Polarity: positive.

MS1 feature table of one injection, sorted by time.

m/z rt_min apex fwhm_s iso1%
441.751 0.10 9.1e0 7 -
144.963 0.12 2.2e1 7 -
126.966 0.14 9.1e0 5 -
156.965 0.15 9.6e0 10 -
159.969 0.19 9.1e0 9 -
365.825 0.19 5.1e0 8 -
410.768 0.20 9.1e0 11 -
294.868 0.20 4.1e0 6 -
113.937 0.22 1.0e1 8 -
153.958 0.22 8.1e0 10 -
236.941 0.22 8.1e0 16 -
101.007 0.22 6.1e0 13 -
195.914 0.24 1.2e1 15 -
382.838 0.25 1.3e1 13 -
133.974 0.25 1.0e1 5 -
497.761 0.25 3.0e0 10 -
142.959 0.27 9.7e0 6 -
187.981 0.27 9.1e0 10 -
306.887 0.31 1.8e1 16 -
380.836 0.31 1.1e1 10 -
299.076 0.31 9.2e0 9 -
379.842 0.32 6.1e0 11 -
125.961 0.34 1.3e1 8 -
223.070 0.34 1.0e1 8 -
113.939 0.34 9.1e0 18 -
116.955 0.36 1.7e1 11 -
302.866 0.36 1.5e1 11 -
133.978 0.36 1.1e1 3 -
250.862 0.36 4.1e0 17 -
159.968 0.41 9.1e0 12 -
119.955 0.41 5.1e0 12 -
430.750 0.44 4.1e0 12 -
138.975 0.46 1.6e1 13 -
100.012 0.46 8.1e0 9 -
267.897 0.48 1.4e1 10 -
153.956 0.48 8.1e0 6 -
146.956 0.49 1.7e1 11 -
108.961 0.49 1.1e1 19 -
135.967 0.49 9.1e0 15 -
103.963 0.51 1.9e1 16 -
124.960 0.51 8.1e0 13 -
367.783 0.51 4.1e0 12 -
100.959 0.53 1.0e1 15 -
411.750 0.53 7.1e0 9 -
117.960 0.54 2.7e1 11 -
125.966 0.54 2.3e1 9 -
130.968 0.54 1.9e1 14 -
100.970 0.54 1.0e1 10 -
126.967 0.54 7.1e0 8 -
429.735 0.54 5.5e0 6 -
127.964 0.54 5.1e0 6 -
301.851 0.56 8.1e0 8 -
158.003 0.56 5.7e0 6 -
144.967 0.58 1.8e1 6 -
265.867 0.58 1.0e1 13 -
300.859 0.58 9.1e0 13 -
100.011 0.58 9.0e0 6 -
383.841 0.58 7.1e0 10 -
298.084 0.60 1.0e1 8 -
147.950 0.61 2.2e1 9 -
117.935 0.61 1.4e1 16 -
128.032 0.63 5.1e0 13 -
114.957 0.65 2.2e1 10 -
348.771 1.00 2.6e1 4 -
210.940 1.07 1.8e1 8 -
299.003 1.11 1.3e1 6 -
399.139 1.21 1.3e1 5 -
683.137 1.22 1.6e1 11 -
529.041 1.24 2.2e1 4 -
127.038 1.24 2.0e1 5 -
481.047 1.24 1.7e1 4 -
131.052 1.28 2.2e1 12 -
454.029 1.28 1.2e1 7 -
159.079 1.28 1.2e1 10 -
146.163 1.31 1.9e1 11 -
261.034 1.34 2.5e1 10 -
101.964 1.36 2.1e1 5 -
116.072 1.36 1.4e1 16 -
169.037 1.38 2.4e1 5 -
158.960 1.38 1.5e1 8 -
221.077 1.39 1.3e1 11 -
220.081 1.39 1.3e1 7 -
104.053 1.41 2.4e1 8 -
114.961 1.41 1.2e1 6 -
308.094 1.43 1.2e1 10 -
450.906 1.43 8.1e0 7 -
189.039 1.45 1.9e1 7 -
172.976 1.45 1.5e1 9 -
198.998 1.45 1.3e1 6 -
298.081 1.45 1.3e1 7 -
130.092 1.45 9.5e0 6 -
502.115 1.46 1.8e1 6 -
182.966 1.46 1.5e1 15 -
471.009 1.46 1.1e1 10 -
160.948 1.46 1.0e1 9 -
413.102 1.48 1.0e1 8 -
162.074 1.48 8.1e0 8 -
521.911 1.48 7.7e0 8 -
231.099 1.50 2.2e1 5 -
195.928 1.50 1.8e1 13 -
186.077 1.50 1.1e1 4 -
118.085 1.50 7.1e0 4 -
340.998 1.51 1.8e1 7 -
137.966 1.51 1.6e1 11 -
106.051 1.51 7.1e0 6 -
201.974 1.53 2.0e1 8 -
129.019 1.53 1.3e1 11 -
125.965 1.53 1.1e1 21 -
161.966 1.53 8.2e0 11 -
118.085 1.53 7.1e0 4 -
223.984 1.55 7.1e0 9 -
302.862 1.55 5.1e0 10 -
114.958 1.56 1.4e1 9 -
128.952 1.56 1.2e1 5 -
142.994 1.58 2.1e1 8 -
289.983 1.58 2.1e1 9 -
299.080 1.58 1.2e1 4 -
103.961 1.58 1.1e1 7 -
244.957 1.60 2.3e1 6 -
130.965 1.60 1.1e1 6 -
147.954 1.62 1.6e1 13 -
597.933 1.62 4.1e0 8 -
331.989 1.63 2.0e1 6 -
133.063 1.63 1.2e1 9 -
264.970 1.63 7.0e0 6 -
169.974 1.68 1.8e1 8 -
273.978 1.68 1.3e1 6 -
354.011 1.68 1.0e1 6 -
259.095 1.70 2.7e1 5 -
267.897 1.70 8.4e0 7 -
278.033 1.72 2.3e1 5 -
216.959 1.72 1.0e1 7 -
108.960 1.73 7.1e0 16 -
195.933 1.77 1.3e1 6 -
128.953 1.77 9.1e0 10 -
142.989 1.79 2.6e1 19 -
278.566 1.80 1.6e1 7 -
115.039 1.82 1.7e1 10 -
145.048 1.90 1.7e1 5 -
229.146 1.94 8.9e0 10 -
370.016 1.97 1.6e1 9 -
113.967 1.99 2.2e1 4 -
100.013 1.99 1.4e1 8 -
142.993 2.04 2.0e1 5 -
133.972 2.07 1.7e1 4 -
130.969 2.07 1.0e1 8 -
223.065 2.07 8.6e0 13 -
128.953 2.09 1.7e1 9 -
147.075 2.09 1.3e1 6 -
153.129 2.09 8.1e0 12 -
158.000 2.11 7.1e0 6 -
124.954 2.11 4.1e0 6 -
108.962 2.13 1.2e1 24 -
103.960 2.13 9.1e0 9 -
297.083 2.14 1.7e1 15 -
133.059 2.14 8.1e0 14 -
135.968 2.16 1.0e1 9 -
128.950 2.18 1.1e1 11 -
136.057 2.18 7.1e0 6 -
147.952 2.21 1.5e1 7 -
127.039 2.21 1.1e1 7 -
100.013 2.23 1.8e1 11 -
137.966 2.23 1.7e1 8 -
145.048 2.23 1.0e1 8 -
195.925 2.24 1.4e1 8 -
335.037 2.24 1.0e1 9 -
178.984 2.26 1.5e1 7 -
126.971 2.26 1.2e1 21 -
101.011 2.28 1.6e1 6 -
133.975 2.30 2.2e1 21 -
125.963 2.30 1.7e1 28 -
110.980 2.30 9.1e0 8 -
182.964 2.31 1.5e1 22 -
114.958 2.33 1.1e1 4 -
518.074 2.35 6.3e0 9 -
140.947 2.38 2.7e1 3 -
281.048 2.41 1.3e1 13 -
615.157 2.43 1.1e1 11 -
137.964 2.45 2.2e1 32 -
111.017 2.50 2.0e1 4 -
484.122 2.50 1.3e1 10 -
140.951 2.52 2.7e1 8 -
281.056 2.52 1.7e1 8 -
128.951 2.55 1.8e1 17 -
223.069 2.55 8.4e0 12 -
613.150 2.57 1.9e1 6 -
119.957 2.57 9.1e0 12 -
118.963 2.57 6.1e0 12 -
101.008 2.58 1.9e1 21 -
125.967 2.60 1.9e1 9 -
130.968 2.60 1.6e1 20 -
175.121 2.60 1.5e1 6 -
178.987 2.62 1.2e1 13 -
113.937 2.62 4.4e0 10 -
130.053 2.64 1.5e1 12 -
645.122 2.64 9.1e0 9 -
162.056 2.65 1.9e1 4 -
161.971 2.65 1.1e1 7 -
201.974 2.65 1.1e1 12 -
119.960 2.65 1.0e1 6 -
133.975 2.67 2.5e1 8 -
226.073 2.67 6.1e0 10 -
125.963 2.69 2.1e1 4 -
382.835 2.69 9.7e0 8 -
297.078 2.70 1.8e1 13 -
100.955 2.70 1.2e1 14 -
104.108 2.70 6.1e0 10 -
110.974 2.72 7.1e0 13 -
130.049 2.74 1.9e1 15 -
188.972 2.74 1.3e1 11 -
235.985 2.75 5.1e0 5 -
141.996 2.77 1.7e1 6 -
120.077 2.79 7.1e0 14 -
185.989 2.84 9.1e0 17 -
101.095 2.84 7.1e0 6 -
114.967 2.87 2.0e1 7 -
175.119 2.89 1.3e1 11 -
119.957 2.89 9.1e0 15 -
144.961 2.89 9.1e0 14 -
147.077 2.92 1.0e1 10 -
133.974 2.99 2.4e1 14 -
128.954 2.99 1.7e1 18 -
382.844 3.01 1.2e1 6 -
119.961 3.01 1.0e1 6 -
103.964 3.01 9.9e0 10 -
182.963 3.03 2.5e1 28 -
323.060 3.03 1.4e1 16 -
380.839 3.03 1.2e1 21 -
281.051 3.03 1.1e1 9 -
124.958 3.03 7.1e0 9 -
198.038 3.04 2.0e1 4 -
221.079 3.04 5.1e0 6 -
229.155 3.06 2.3e1 7 -
126.968 3.06 1.4e1 15 -
298.092 3.09 1.4e1 10 -
102.506 3.09 9.0e0 10 -
112.958 3.11 1.0e1 8 -
187.985 3.11 8.1e0 5 -
147.073 3.15 1.2e1 16 -
391.277 3.15 9.1e0 10 -
158.004 3.15 7.7e0 11 -
100.956 3.16 1.5e1 9 -
130.053 3.16 1.5e1 21 -
307.583 3.18 1.0e1 9 -
142.987 3.20 2.1e1 15 -
175.119 3.21 9.1e0 16 -
119.956 3.21 9.0e0 4 -
211.424 3.23 6.1e0 7 -
135.972 3.25 1.7e1 18 -
145.052 3.26 2.1e1 4 -
128.036 3.26 6.1e0 7 -
149.938 3.26 6.1e0 6 -
178.985 3.28 1.5e1 15 -
112.959 3.30 1.2e1 16 -
260.011 3.30 1.0e1 7 -
127.040 3.32 2.0e1 8 -
111.018 3.33 2.6e1 4 -
114.967 3.35 2.5e1 16 -
142.992 3.35 1.9e1 6 -
102.507 3.35 1.0e1 6 -
267.895 3.42 1.4e1 17 -
125.965 3.43 2.2e1 44 -
128.951 3.43 1.6e1 42 -
223.063 3.45 1.1e1 28 -
128.032 3.45 5.1e0 8 -
108.960 3.50 1.6e1 14 -
153.959 3.50 1.2e1 9 -
127.037 3.50 1.1e1 11 -
367.160 3.52 2.6e1 6 -
305.986 3.52 2.5e1 7 -
147.956 3.52 9.1e0 11 -
130.967 3.54 2.2e1 7 -
102.508 3.54 1.1e1 8 -
118.964 3.54 9.1e0 14 -
142.988 3.57 2.3e1 8 -
267.898 3.57 1.3e1 5 -
126.970 3.57 1.3e1 8 -
308.092 3.57 1.1e1 6 -
484.118 3.57 9.1e0 7 -
195.917 3.57 7.9e0 10 -
178.992 3.59 1.6e1 16 -
155.970 3.59 1.3e1 22 -
187.925 3.60 1.3e1 3 -
102.963 3.62 7.1e0 9 -
386.112 3.64 2.3e1 7 -
135.971 3.64 2.1e1 19 -
124.959 3.64 1.2e1 11 -
119.956 3.66 1.1e1 10 -
108.960 3.67 1.4e1 8 -
182.961 3.69 2.3e1 28 -
223.067 3.69 1.1e1 7 -
147.956 3.69 1.0e1 9 -
613.144 3.71 2.2e1 6 -
125.963 3.71 1.8e1 6 -
153.127 3.71 1.0e1 19 -
108.516 3.71 7.1e0 10 -
155.964 3.72 6.1e0 5 -
380.837 3.74 1.0e1 8 -
331.108 3.81 1.7e1 6 -
875.191 3.81 1.0e1 11 -
146.957 3.81 7.1e0 8 -
385.111 3.83 2.5e1 9 -
496.001 3.83 2.4e1 5 -
130.969 3.83 1.9e1 9 -
751.268 3.83 1.5e1 7 -
125.964 3.86 2.2e1 6 -
114.966 3.88 1.7e1 10 -
307.079 3.89 2.6e1 11 -
453.030 3.91 1.2e1 4 -
509.063 3.93 1.4e1 8 -
382.839 3.93 7.1e0 9 -
739.199 3.94 1.5e1 10 -
384.838 3.94 1.1e1 17 -
153.958 4.00 1.1e1 10 -
182.967 4.01 2.4e1 15 -
182.962 4.03 2.4e1 9 -
741.228 4.05 1.8e1 8 -
130.968 4.05 1.1e1 8 -
109.968 4.05 1.0e1 43 -
185.981 4.06 9.1e0 11 -
119.959 4.08 1.8e1 8 -
100.959 4.08 1.7e1 9 -
102.506 4.08 9.1e0 28 -
576.181 4.08 6.1e0 7 -
125.962 4.12 2.1e1 11 -
128.952 4.12 1.9e1 4 -
369.119 4.12 1.5e1 5 -
126.969 4.12 1.2e1 9 -
145.049 4.12 1.2e1 8 -
232.042 4.17 1.7e1 4 -
231.969 4.17 1.2e1 6 -
141.988 4.20 1.6e1 13 -
814.129 4.22 1.7e1 12 -
664.098 4.23 2.3e1 5 -
739.162 4.27 1.2e1 8 -
142.992 4.32 1.7e1 15 -
128.954 4.32 1.5e1 16 -
125.966 4.34 2.5e1 6 -
182.961 4.34 2.5e1 17 -
109.971 4.34 9.4e0 9 -
130.968 4.35 2.2e1 9 -
184.927 4.35 7.1e0 10 -
161.964 4.35 6.1e0 4 -
272.871 4.35 6.1e0 7 -
297.078 4.37 1.8e1 11 -
108.961 4.37 1.7e1 47 -
611.116 4.37 6.1e0 7 -
119.960 4.39 2.1e1 9 -
307.072 4.39 1.6e1 10 -
116.962 4.39 1.0e1 13 -
313.906 4.39 9.1e0 9 -
185.982 4.39 8.1e0 7 -
178.991 4.40 1.3e1 6 -
155.969 4.42 9.1e0 7 -
118.958 4.42 7.1e0 7 -
130.966 4.44 1.3e1 5 -
113.939 4.44 1.2e1 20 -
518.131 4.44 1.0e1 7 -
181.922 4.44 6.1e0 10 -
126.967 4.46 1.2e1 24 -
186.984 4.47 2.5e1 9 -
741.209 4.51 2.5e1 7 -
307.079 4.51 2.1e1 21 -
116.969 4.51 1.2e1 9 -
267.894 4.54 1.3e1 9 -
130.059 4.54 1.1e1 7 -
114.965 4.59 2.0e1 14 -
147.949 4.59 1.5e1 11 -
156.989 4.59 9.1e0 10 -
135.968 4.61 1.9e1 15 -
102.507 4.61 1.4e1 16 -
100.953 4.61 1.1e1 13 -
112.957 4.63 1.1e1 6 -
153.958 4.63 1.0e1 5 -
109.968 4.66 1.1e1 20 -
108.514 4.66 1.0e1 30 -
787.110 4.69 1.2e1 6 -
728.195 4.71 2.5e1 6 -
308.093 4.71 1.9e1 9 -
127.038 4.71 1.7e1 14 -
803.050 4.73 1.5e1 7 -
116.966 4.73 1.4e1 7 -
108.963 4.74 1.9e1 17 -
153.959 4.74 1.2e1 6 -
178.991 4.76 2.1e1 7 -
158.002 4.76 1.8e1 11 -
443.125 4.76 1.1e1 11 -
100.960 4.78 1.3e1 7 -
176.967 4.78 1.1e1 8 -
142.988 4.80 1.6e1 6 -
297.087 4.80 1.5e1 12 -
145.048 4.81 8.3e0 7 -
619.068 4.83 2.5e1 8 -
1203.040 4.86 2.1e1 7 -
1090.172 4.88 2.6e1 4 -
809.317 4.88 2.4e1 6 -
1110.168 4.88 1.9e1 5 -
621.067 4.90 2.2e1 8 -
775.063 4.95 2.1e1 5 -
233.964 5.02 2.5e1 8 -
